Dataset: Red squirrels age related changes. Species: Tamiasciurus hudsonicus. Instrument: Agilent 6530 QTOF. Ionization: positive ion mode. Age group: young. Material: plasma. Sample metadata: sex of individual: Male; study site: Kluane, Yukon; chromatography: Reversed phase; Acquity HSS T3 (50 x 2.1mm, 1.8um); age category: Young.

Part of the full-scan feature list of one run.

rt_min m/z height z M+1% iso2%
25.78 506.361 1.8e4 1 31 -
25.78 800.101 6.5e3 - - -
25.78 422.275 2.7e3 - - -
25.78 787.062 2.6e3 - - -
25.79 339.183 8.6e3 1 22 44
25.79 768.551 5.9e3 1 46 -
25.79 405.790 4.8e3 2 62 -
25.79 779.068 4.5e3 1 29 -
25.80 384.764 6.4e3 2 45 -
25.80 872.568 4.1e3 - - -
25.80 805.674 2.9e3 - - -
25.80 861.616 2.7e3 - - -
25.81 435.284 5.1e3 2 63 -
25.81 819.106 3.3e3 2 127 -
25.82 787.610 7.7e3 - - -
25.82 890.545 3.4e3 1 59 -
25.83 425.311 7.4e3 2 52 -
25.83 835.632 4.6e3 - - -
25.83 434.295 3.0e3 2 60 -
25.83 822.114 2.8e3 - - -
25.84 761.641 6.5e3 1 55 20
25.84 818.594 4.4e3 - - -
25.84 929.543 4.3e3 1 70 -
25.84 822.625 7.9e3 - - -
25.84 784.598 3.8e3 - - -
25.84 605.314 3.1e3 1 46 -
25.85 878.580 3.9e3 1 61 -
25.85 844.610 3.7e3 1 58 35
25.86 786.603 1.4e4 - - -
25.86 783.608 3.9e3 - - -
25.86 799.621 3.1e3 - - -
25.87 868.559 6.6e3 1 58 57
25.87 823.626 5.1e3 - - -
25.88 182.970 6.4e3 - - -
25.88 780.577 5.6e3 1 59 -
25.89 820.614 1.0e4 1 54 -
25.89 842.598 4.6e3 1 58 -
25.89 802.613 6.2e3 1 58 -
25.89 823.607 5.6e3 2 67 -
25.89 821.092 2.6e3 - - -
25.90 760.604 8.0e3 - - -
25.90 782.584 6.6e3 - - -
25.90 532.376 3.0e3 1 34 -
25.90 835.609 2.9e3 - - -
25.91 826.628 7.3e3 1 56 -
25.91 798.630 5.9e3 1 54 -
25.91 645.309 4.7e3 1 45 -
25.91 776.570 3.4e3 - - -
25.91 831.689 3.4e3 - - -
25.92 406.301 4.0e3 2 54 -
25.93 778.574 8.5e3 1 49 -
25.93 848.618 5.3e3 1 69 -
25.93 800.577 4.9e3 1 54 -
25.94 795.631 1.6e4 - - -
25.95 818.621 3.9e3 - - -
25.95 610.540 2.7e3 1 45 -
25.96 575.504 3.7e3 1 43 -
25.96 832.593 3.2e3 - - -
25.97 435.784 3.2e3 - - -
25.99 833.611 4.6e3 2 82 -
25.99 904.596 4.1e3 1 67 -
25.99 898.583 3.2e3 1 60 -
25.99 916.557 3.0e3 1 63 89
25.99 365.198 2.7e3 - - -
26.00 906.551 2.7e3 - - -
26.01 619.294 1.2e4 1 45 -
26.01 955.557 3.5e3 1 82 50
26.01 438.792 2.8e3 - - -
26.02 894.573 8.1e3 1 67 56
26.02 182.971 6.6e3 - - -
26.02 776.611 4.7e3 - - -
26.03 860.614 1.4e4 1 54 22
26.04 888.561 2.6e3 - - -
26.05 101.965 6.5e3 - - -
26.05 910.551 3.5e3 - - -
26.06 936.735 1.7e4 - - -
26.07 799.659 1.3e4 1 47 17
26.08 798.635 9.5e3 - - -
26.08 821.638 8.6e3 - - -
26.08 627.536 3.2e3 - - -
26.09 205.987 3.5e3 - - -
26.09 803.635 3.0e3 - - -
26.10 822.637 8.9e3 1 57 -
26.10 534.392 2.7e3 - - -
26.11 844.618 5.3e3 1 64 32
26.12 647.326 7.4e3 1 43 -
26.13 756.590 4.9e3 1 52 -
26.14 784.624 3.0e3 - - -
26.15 806.645 1.2e4 1 54 -
26.15 930.775 2.9e3 1 75 -
26.16 780.581 6.7e3 1 56 61
26.16 648.588 3.9e3 1 44 -
26.16 894.716 3.3e3 - - -
26.16 886.604 2.7e3 - - -
26.17 937.743 1.2e4 1 48 18
26.18 864.642 3.4e3 1 60 -
26.18 147.954 3.0e3 - - -
26.19 627.544 3.2e3 - - -
26.19 576.573 9.6e3 1 42 -
26.20 594.583 1.7e4 1 43 10
26.21 664.589 1.2e4 - - -
26.21 619.532 9.2e3 1 48 16
26.21 893.720 4.5e3 - - -
26.21 758.575 3.9e3 1 53 -
26.21 675.451 3.0e3 1 47 -
26.22 659.523 1.3e4 1 43 16
26.22 329.243 8.2e3 2 47 -
26.22 714.453 4.2e3 1 56 -
26.22 700.517 3.9e3 - - -
26.22 675.457 2.9e3 1 47 54
26.23 748.622 1.7e4 1 49 19
26.23 772.620 9.9e3 1 52 -
26.24 569.369 1.2e4 1 40 19
26.24 770.604 9.0e3 1 51 -
26.24 691.528 4.9e3 1 53 -
26.24 650.574 4.4e3 - - -
26.24 657.489 3.7e3 1 48 -
26.24 706.576 2.9e3 - - -
26.24 840.648 8.1e3 1 57 24
26.25 799.667 7.8e3 - - -
26.25 794.603 5.8e3 1 58 -
26.25 784.587 2.6e3 - - -
26.26 813.673 3.9e3 - - -
26.27 99.969 1.6e4 - - -
26.27 420.794 5.1e3 - - -
26.27 653.482 5.1e3 1 50 -
26.27 863.633 4.4e3 - - -
26.27 834.620 3.0e3 - - -
26.28 140.995 1.4e4 - - -
26.28 752.560 1.1e4 1 51 17
26.28 384.764 4.6e3 2 55 -
26.28 835.650 2.8e3 - - -
26.29 155.003 3.9e3 - - -
26.29 885.554 3.3e3 - - -
26.29 868.679 2.7e3 1 68 -
26.29 832.656 8.0e3 1 55 -
26.29 185.988 3.1e3 - - -
26.32 142.990 5.8e3 - - -
26.32 744.588 3.0e3 1 45 -
26.33 727.566 1.1e4 1 56 -
26.35 145.955 1.8e4 - - -
26.35 186.982 1.6e4 - - -
26.36 637.489 9.1e3 1 42 23
26.36 173.962 7.9e3 - - -
26.36 138.972 4.3e3 - - -
26.36 686.560 3.1e3 - - -
26.36 305.019 2.8e3 - - -
26.37 214.987 3.3e3 - - -
26.39 685.555 5.9e3 - - -
26.39 907.757 4.9e3 1 69 -
26.39 724.625 6.9e3 1 56 -
26.39 182.972 6.6e3 - - -
26.39 909.770 4.3e3 1 55 33
26.39 290.928 2.9e3 - - -
26.39 167.068 2.8e3 - - -
26.40 169.984 7.2e3 - - -
26.40 897.697 4.5e3 1 71 65
26.41 629.517 3.7e3 1 50 -
26.44 188.979 2.7e3 - - -
26.47 862.627 6.9e3 - - -
26.47 605.315 5.9e3 1 40 17
26.47 841.655 3.9e3 - - -
26.49 406.795 4.8e3 2 53 -
26.49 868.603 3.5e3 1 82 -
26.49 442.811 3.2e3 - - -
26.49 871.613 2.7e3 - - -
26.49 882.591 9.0e3 1 65 29
26.49 422.299 2.8e3 2 55 -
26.49 864.623 2.7e3 1 59 -
26.50 754.573 1.3e4 1 48 17
26.50 867.611 4.3e3 - - -
26.50 846.636 4.2e3 - - -
26.50 825.645 3.5e3 - - -
26.50 806.607 3.1e3 - - -
26.50 877.626 2.6e3 - - -
26.51 385.773 4.7e3 2 48 -
26.51 591.498 3.5e3 1 46 -
26.52 782.587 4.2e3 1 58 -
26.54 98.962 3.3e3 - - -
26.56 724.623 4.2e3 1 53 -
26.56 629.516 2.9e3 1 55 -
26.57 907.740 2.7e3 - - -
26.58 995.661 4.8e3 1 75 31
26.58 780.569 3.5e3 1 62 -
26.59 790.634 1.7e4 1 50 17
26.60 812.617 1.7e4 - - -
26.60 909.770 2.8e3 - - -
26.62 832.643 3.4e3 1 57 -
26.62 436.303 3.2e3 2 56 -
26.62 895.626 3.2e3 - - -
26.62 874.628 2.6e3 1 61 -
26.63 908.610 8.9e3 - - -
26.63 782.573 2.9e3 - - -
26.64 909.595 8.2e3 1 48 -
26.64 435.306 5.0e3 2 67 -
26.64 893.641 4.8e3 - - -
26.64 691.529 9.6e3 1 46 -
26.66 618.579 3.5e3 1 53 -
26.69 897.690 4.5e3 - - -
26.69 756.590 3.3e3 1 74 -
26.71 850.632 5.5e3 1 60 -
26.72 828.648 9.1e3 1 61 23
26.72 159.983 6.6e3 - - -
26.72 139.982 2.7e3 - - -
26.73 898.691 2.8e3 - - -
26.73 167.068 2.7e3 - - -
26.74 820.661 5.3e3 1 57 35
26.74 640.620 1.5e4 1 44 14
26.74 885.713 3.1e3 - - -
26.75 808.586 3.1e3 - - -
26.77 909.549 4.7e3 - - -
26.78 749.554 6.6e3 1 60 -
26.78 627.538 3.2e3 - - -
26.79 577.519 1.1e4 1 45 13
26.79 612.556 7.5e3 1 42 13
26.79 143.031 4.8e3 - - -
26.79 749.550 6.7e3 1 60 22
26.79 317.243 3.5e3 2 51 -
26.80 909.765 3.5e3 - - -
26.83 590.586 3.2e3 - - -
26.84 896.592 2.7e3 - - -
26.84 838.632 1.5e4 1 60 24
26.84 608.599 4.5e3 1 48 -
26.84 824.652 3.0e3 - - -
26.85 630.580 1.3e4 1 47 -
26.85 176.953 5.7e3 - - -
26.85 427.803 5.1e3 2 49 -
26.87 782.590 3.3e3 1 59 -
26.90 721.558 3.2e3 - - -
26.90 787.627 2.8e3 - - -
26.91 666.639 3.0e3 - - -
26.93 688.620 7.4e3 1 55 32
26.93 899.713 5.0e3 - - -
26.94 800.655 4.5e3 1 62 -
26.94 910.553 2.8e3 - - -
26.95 920.741 1.3e4 1 38 -
26.95 961.749 4.2e3 - - -
26.95 97.969 2.8e3 - - -
26.96 758.597 5.3e3 1 50 -
26.98 393.299 2.7e3 - - -
26.99 850.675 3.6e3 - - -
26.99 135.926 3.3e3 - - -
27.00 900.712 3.1e3 - - -
27.01 174.958 8.3e3 - - -
27.03 915.716 3.2e3 - - -
27.03 962.754 2.7e3 1 58 -
27.06 789.680 6.9e3 1 46 -
27.06 812.566 4.9e3 - - -
27.07 601.341 5.0e3 1 38 25
27.07 758.224 2.8e3 - - -
27.08 763.181 3.1e3 1 69 66
27.08 787.614 2.9e3 - - -
27.09 330.250 9.5e3 2 46 -
27.09 339.290 7.1e3 1 25 14
27.09 652.590 5.7e3 1 48 16
27.09 627.538 3.8e3 1 52 -
27.10 621.547 3.2e3 1 52 -
27.10 185.110 2.9e3 - - -
27.11 666.605 1.5e4 - - -
27.11 716.474 4.1e3 - - -
27.12 693.545 7.8e3 1 47 -
27.12 663.574 3.7e3 1 50 -
27.13 662.573 2.8e3 - - -
27.19 420.320 8.6e3 2 62 -
27.19 896.612 2.7e3 - - -
27.19 810.596 3.0e3 - - -
27.21 816.688 3.2e3 - - -
27.21 788.609 3.0e3 - - -
27.22 815.697 4.5e3 - - -
27.22 370.356 3.9e3 - - -
27.23 706.583 3.0e3 1 32 -
27.24 712.615 4.9e3 - - -
27.24 615.477 4.2e3 1 48 -
27.24 726.641 1.5e4 1 50 -
27.28 369.352 1.3e4 - - -
27.31 827.695 4.0e3 - - -
27.31 715.571 2.6e3 - - -
27.32 933.723 5.6e3 - - -
27.33 866.664 1.2e4 1 61 23
27.34 888.648 5.3e3 1 61 -
27.39 934.744 3.7e3 - - -
27.39 305.019 2.9e3 - - -
27.41 909.731 1.1e4 - - -
27.42 290.929 2.9e3 - - -
27.44 922.603 3.5e3 1 61 -
27.45 711.573 4.6e3 - - -
27.45 675.356 2.8e3 - - -
27.45 440.809 7.7e3 2 57 -
27.45 910.728 6.8e3 - - -
27.46 834.678 1.0e4 1 58 20
27.46 654.639 5.9e3 - - -
27.48 676.622 1.5e4 1 46 14
27.48 934.758 3.3e3 - - -
27.48 936.743 3.1e3 - - -
27.49 655.642 2.8e3 - - -
27.50 185.988 3.1e3 - - -
27.53 758.591 2.7e3 1 63 58
27.54 669.545 1.7e4 1 48 -
27.54 631.530 5.0e3 1 51 -
27.55 158.999 3.3e3 - - -
27.55 934.775 2.8e3 - - -
27.56 671.551 3.2e3 1 34 -
27.58 139.982 2.9e3 - - -
27.59 695.703 4.4e3 1 57 18
27.60 305.018 2.8e3 - - -
27.60 667.672 6.1e3 1 45 -
27.60 869.697 3.0e3 - - -
27.61 330.785 2.7e3 2 55 -
27.62 868.682 4.3e3 - - -
27.63 159.001 2.7e3 - - -
27.65 913.739 6.5e3 - - -
27.66 935.770 2.9e3 - - -
27.67 185.113 2.7e3 - - -
27.68 906.777 2.7e3 - - -
27.69 893.719 2.9e3 1 68 -
27.69 158.012 2.8e3 - - -
27.70 367.336 3.2e3 - - -
27.70 719.559 3.7e3 - - -
27.70 934.797 3.3e3 - - -
27.71 110.009 3.6e3 1 16 -
27.71 305.020 2.8e3 - - -
27.72 711.601 3.4e3 - - -
27.73 610.352 3.2e3 1 31 -
27.73 602.369 2.8e3 2 70 -
27.75 916.713 4.5e3 - - -
27.75 890.670 2.7e3 - - -
27.77 915.707 7.3e3 - - -
27.80 648.629 1.4e4 1 47 14
27.80 693.683 3.0e3 1 49 -
27.80 630.619 7.2e3 1 47 15
27.82 760.606 2.9e3 1 56 -
27.84 689.576 4.3e3 1 36 -
27.84 376.312 3.2e3 1 33 -
27.85 185.110 2.9e3 - - -
27.86 910.749 2.8e3 - - -
27.87 710.644 4.4e3 - - -
27.87 272.949 2.9e3 - - -
27.89 895.736 4.0e3 - - -
27.89 657.544 3.3e3 - - -
27.89 711.626 2.8e3 - - -
27.97 427.327 1.2e4 2 52 -
27.98 910.623 3.7e3 - - -
28.03 305.019 3.0e3 - - -
28.06 619.528 6.9e3 1 43 14
28.10 908.776 9.5e3 1 53 23
28.12 907.773 1.4e4 - - -
28.13 143.032 5.2e3 - - -
28.14 909.550 2.7e3 - - -
28.15 74.097 4.4e3 - - -
28.17 141.959 1.5e4 - - -
28.18 669.544 4.0e3 - - -
28.21 624.630 7.0e3 1 46 -
28.21 64.016 2.9e3 - - -
28.22 695.560 5.3e3 - - -
28.23 696.572 2.8e3 1 39 -
28.24 147.954 2.7e3 - - -
28.24 187.984 2.6e3 - - -
28.25 185.109 2.6e3 - - -
28.27 167.068 3.7e3 - - -
28.30 133.931 4.7e3 - - -
28.31 633.509 1.2e4 1 42 11
28.31 882.758 2.9e3 - - -
28.32 856.685 4.1e3 1 60 -
28.34 305.013 2.7e3 - - -
28.36 668.653 6.8e3 1 49 17
28.40 158.999 3.6e3 - - -
28.40 935.735 1.5e4 1 68 -
28.43 605.550 2.9e3 - - -
28.44 128.982 2.6e3 - - -
28.45 710.647 5.5e3 1 53 19
28.45 672.626 4.0e3 1 57 -
28.46 369.352 6.3e3 - - -
28.49 305.019 2.8e3 - - -
28.50 847.587 8.1e3 1 59 -
28.50 699.545 3.6e3 - - -
28.50 618.620 1.1e4 1 49 12
28.51 681.689 3.1e3 1 54 -
28.56 845.683 4.6e3 1 40 -
28.57 367.335 3.1e3 1 31 -
28.59 844.682 8.3e3 - - -
28.60 866.674 3.7e3 1 52 -
28.60 699.549 2.7e3 - - -
28.62 920.744 3.7e3 - - -
28.66 849.659 3.0e3 1 64 -
28.67 932.795 3.3e3 - - -
28.69 167.011 7.1e3 - - -
28.70 725.626 2.6e3 - - -
28.70 185.988 3.2e3 - - -
28.72 684.627 3.4e3 - - -
28.72 933.787 2.6e3 - - -
28.73 960.823 3.0e3 - - -
28.74 703.559 6.1e3 - - -
28.75 659.530 5.6e3 1 48 23
28.75 919.739 5.3e3 - - -
28.75 724.626 4.4e3 - - -
28.77 702.553 1.7e4 - - -
28.77 143.030 4.1e3 - - -
28.78 940.758 2.9e3 - - -
28.79 896.741 4.3e3 - - -
28.83 673.582 4.1e3 - - -
